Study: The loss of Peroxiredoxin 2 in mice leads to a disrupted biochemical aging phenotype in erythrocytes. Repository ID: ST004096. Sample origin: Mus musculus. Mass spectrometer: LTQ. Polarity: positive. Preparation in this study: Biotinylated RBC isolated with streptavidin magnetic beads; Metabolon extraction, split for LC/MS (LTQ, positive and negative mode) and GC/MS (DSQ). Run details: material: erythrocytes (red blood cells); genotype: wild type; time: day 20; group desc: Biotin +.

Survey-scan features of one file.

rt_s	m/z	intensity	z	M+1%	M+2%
291	658.4	7.9e4	-	-	-
292	681.7	2.3e5	-	-	-
292	696.3	1.3e5	-	-	-
292	704.3	1.1e5	-	-	-
292	587.7	1.1e5	-	-	-
292	594.7	1.1e5	-	-	-
292	815.2	1.0e5	-	-	-
292	600.2	1.0e5	-	-	-
292	831.9	8.7e4	1	76	-
292	588.5	8.1e4	-	-	-
292	600.9	7.1e4	-	-	-
292	290.3	1.2e5	-	-	-
292	599.5	1.1e5	-	-	-
292	697.3	1.0e5	1	71	-
292	619.3	9.1e4	-	-	-
292	606.6	8.6e4	-	-	-
292	719.3	8.2e4	-	-	-
292	703.6	7.0e4	-	-	-
292	700.8	6.6e4	-	-	-
293	618.4	1.0e5	-	-	-
293	186.2	4.0e5	1	19	-
295	403.9	8.4e4	1	21	14
295	225.2	1.3e5	1	22	-
295	218.1	6.5e4	-	-	-
295	304.3	7.2e4	-	-	-
296	288.3	1.1e5	1	22	-
296	344.3	9.2e4	1	35	-
297	542.3	7.5e4	1	34	-
297	377.2	9.5e4	1	25	-
297	356.0	9.2e4	1	33	-
298	347.0	1.3e5	1	29	16
298	346.0	9.9e4	-	-	-
300	311.2	6.7e4	-	-	-
301	394.5	8.8e4	-	-	-
302	332.3	1.0e5	-	-	-
302	248.0	1.7e5	1	19	27
302	231.1	8.0e4	-	-	-
302	253.2	6.3e4	-	-	-
303	292.0	3.9e5	1	19	5
303	297.2	1.9e5	1	20	-
303	372.3	6.7e4	-	-	-
304	300.2	2.8e5	1	26	-
304	232.1	2.4e5	1	20	-
304	263.9	1.9e5	1	20	-
304	269.2	1.7e5	1	18	-
304	215.1	1.3e5	-	-	-
305	302.3	4.6e5	1	27	-
305	254.1	9.7e4	-	-	-
305	291.3	7.7e4	-	-	-
305	454.0	8.3e4	-	-	-
306	446.2	9.1e4	1	29	-
306	432.0	2.8e6	1	22	4
306	437.2	5.7e5	1	29	-
306	431.4	3.0e5	-	-	-
306	474.0	1.9e5	1	32	10
306	400.3	8.4e5	1	30	6
306	239.2	9.6e4	1	25	-
307	426.3	3.4e5	1	34	-
307	419.1	2.7e5	-	-	-
307	417.2	2.4e5	-	-	-
307	416.0	1.5e5	-	-	-
307	422.3	6.4e4	-	-	-
307	399.3	7.0e4	-	-	-
308	411.3	1.1e5	-	-	-
308	262.0	2.5e6	1	16	-
308	245.1	8.6e5	-	-	-
308	267.2	7.1e5	1	16	-
308	261.4	3.1e5	-	-	-
309	684.8	1.1e5	-	-	-
309	216.1	8.8e4	-	-	-
309	362.1	9.1e4	-	-	-
309	367.3	9.0e4	-	-	-
309	412.0	8.2e4	-	-	-
309	409.3	7.9e4	-	-	-
309	428.4	2.6e5	1	29	-
309	542.4	1.0e5	-	-	-
310	246.0	4.0e6	1	14	2
310	277.9	2.3e6	1	15	2
310	229.1	1.2e6	1	15	-
310	283.2	1.2e6	1	18	3
310	228.4	3.4e5	-	-	-
310	259.9	1.3e5	-	-	-
310	435.5	6.8e4	-	-	-
310	251.2	3.2e5	1	16	-
310	468.4	6.8e4	-	-	-
311	762.3	2.8e5	1	44	-
311	794.4	8.9e4	1	37	14
311	354.2	1.4e7	1	19	3
311	359.3	5.1e6	1	19	3
311	336.9	6.3e5	1	15	-
311	336.2	9.5e4	-	-	-
311	368.3	8.0e4	-	-	-
311	472.3	6.7e4	-	-	-
311	207.2	6.4e4	-	-	-
311	389.4	2.0e5	1	22	-
311	732.3	1.9e5	1	28	-
311	384.2	1.9e5	1	36	-
312	323.6	1.9e6	-	-	-
312	377.5	4.6e5	-	-	-
312	324.3	1.9e7	1	21	3
312	346.3	2.3e6	1	20	3
312	669.2	1.1e6	1	40	9
312	647.1	9.0e5	1	48	11
312	646.3	4.3e5	-	-	-
312	668.4	4.0e5	-	-	-
312	345.4	3.2e5	-	-	-
312	764.2	1.1e5	1	64	-
312	382.3	1.0e5	-	-	-
312	376.3	9.9e4	-	-	-
312	375.3	7.7e4	-	-	-
312	739.7	6.7e4	1	60	-
312	776.4	6.7e4	-	-	-
312	382.9	1.9e5	-	-	-
312	778.1	1.4e5	1	54	18
312	792.3	1.2e5	-	-	-
312	768.4	1.0e5	1	59	11
312	321.3	6.5e4	-	-	-
313	746.3	8.9e5	1	36	17
313	777.6	1.2e5	-	-	-
313	320.3	6.4e4	-	-	-
314	811.6	7.2e4	-	-	-
314	366.4	7.0e4	-	-	-
314	790.3	6.4e4	1	53	-
314	260.1	1.8e5	1	27	-
314	367.3	1.6e5	-	-	-
314	760.3	1.1e5	1	56	-
314	243.1	9.9e4	-	-	-
314	297.2	9.0e4	-	-	-
314	422.4	7.4e4	-	-	-
315	445.3	1.4e5	1	39	-
315	362.1	1.1e5	-	-	-
315	660.3	6.6e4	1	45	23
315	438.7	7.6e4	-	-	-
316	436.2	1.8e5	1	31	28
316	834.5	8.0e4	-	-	-
316	854.8	6.5e4	-	-	-
316	423.1	3.6e5	1	31	10
316	863.1	2.5e5	1	51	21
316	774.3	1.3e5	1	62	-
316	439.5	1.3e5	-	-	-
316	857.4	9.5e4	-	-	-
316	442.3	9.2e4	-	-	-
316	862.2	8.6e4	-	-	-
316	856.6	7.3e4	-	-	-
316	859.0	4.1e5	1	53	15
316	435.5	4.0e5	-	-	-
316	322.3	2.0e5	-	-	-
317	419.1	1.1e6	1	27	-
317	329.9	7.3e5	1	21	-
317	435.1	3.0e5	-	-	-
317	335.3	1.7e5	-	-	-
317	477.9	1.5e5	1	43	-
317	313.0	1.5e5	1	34	-
317	852.7	1.0e5	-	-	-
317	372.2	9.3e4	-	-	-
317	752.4	8.2e4	-	-	-
317	747.4	8.2e4	1	57	-
317	753.0	6.4e4	-	-	-
317	853.4	2.2e5	1	47	-
317	290.1	8.9e4	-	-	-
318	441.3	3.1e5	-	-	-
318	834.9	1.1e5	-	-	-
318	750.3	8.6e4	-	-	-
318	279.1	5.4e5	1	21	-
318	376.1	1.3e5	-	-	-
318	301.2	1.3e5	-	-	-
318	418.4	1.2e5	-	-	-
318	718.8	8.1e4	1	48	23
318	434.3	1.2e5	-	-	-
318	421.2	8.7e4	-	-	-
319	274.1	3.4e5	1	16	-
319	399.2	1.7e5	-	-	-
319	311.2	1.5e5	1	25	-
319	257.2	1.4e5	-	-	-
319	130.2	9.0e4	-	-	-
319	386.2	8.3e4	-	-	-
319	306.1	6.4e4	-	-	-
319	273.3	9.3e4	-	-	-
319	200.2	7.5e4	-	-	-
319	812.4	6.9e4	-	-	-
321	381.3	9.6e4	-	-	-
321	400.1	3.1e5	1	43	16
321	290.1	2.0e5	1	31	26
321	405.3	1.3e5	1	37	-
321	811.4	8.9e4	-	-	-
321	411.0	6.7e4	-	-	-
322	289.3	6.4e4	-	-	-
322	396.1	4.9e5	1	29	-
322	550.7	1.9e5	1	41	12
322	344.2	1.0e5	-	-	-
322	300.2	7.6e4	-	-	-
322	380.1	1.7e5	-	-	-
322	385.3	1.1e5	-	-	-
322	382.2	7.8e4	-	-	-
322	288.1	7.6e4	-	-	-
323	304.1	2.5e5	1	25	-
323	520.1	2.0e5	-	-	-
323	768.4	8.8e4	1	59	-
323	782.5	1.2e5	1	52	-
323	804.5	8.5e4	1	66	-
